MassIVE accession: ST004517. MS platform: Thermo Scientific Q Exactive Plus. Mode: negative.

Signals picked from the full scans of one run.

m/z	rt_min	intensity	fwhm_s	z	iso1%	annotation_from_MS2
540.3310	13.21	4.8e6	3	1	27
481.3537	13.21	4.3e6	4	1	31
309.1533	13.21	1.4e6	3	1	19
661.1454	13.25	2.0e6	3	1	23
112.9856	13.26	3.1e6	4	-	-
452.2783	13.29	2.7e7	3	1	24
520.2659	13.29	1.4e6	3	1	25
540.3308	13.33	3.2e7	3	1	28
597.1327	13.33	5.3e6	5	1	22
636.1435	13.33	1.6e6	5	1	24
608.3182	13.33	1.4e6	3	1	30
295.2278	13.35	6.7e6	3	1	19
571.2889	13.35	1.7e6	5	1	27	LPI 16:0, C25H49O12P [M-H]-
496.2682	13.36	2.5e6	3	1	24	LPS 16:0, C22H44NO9P [M-H]-
661.1452	13.39	3.7e6	5	1	22
700.1562	13.39	1.4e6	5	1	26
112.9856	13.41	3.3e6	7	-	-
116.9285	13.42	1.3e6	5	-	-
233.1547	13.47	4.0e6	4	1	16
452.2782	13.47	3.1e6	6	1	23	LPE 16:0, C21H44NO7P [M-H]-
725.1575	13.47	1.8e6	5	1	26
297.2435	13.50	2.9e6	3	1	20
789.1928	13.50	1.4e6	5	1	27
566.3462	13.51	2.2e6	4	1	31
297.2437	13.58	4.3e6	4	1	19
366.2651	13.61	2.4e6	2	1	24
571.2890	13.66	1.7e7	6	1	28
347.1717	13.86	1.4e7	3	1	23
250.1451	13.86	2.8e6	3	1	15
386.1827	13.86	1.8e6	3	1	23
299.2591	13.94	3.1e7	3	1	20
367.2465	13.94	2.0e6	3	1	19
368.2807	14.02	5.1e6	3	1	23
480.3097	14.02	2.9e6	4	1	25
311.1689	14.02	1.7e6	14	1	18	C17H27O3S-
112.9856	14.06	4.1e6	129	1	2
568.3620	14.13	2.6e6	5	1	30
271.2280	14.18	1.9e6	3	1	18	C16H31O3-
305.1759	14.20	6.3e6	3	1	20	C18H25O4-
84.0091	14.40	1.9e6	6	-	-
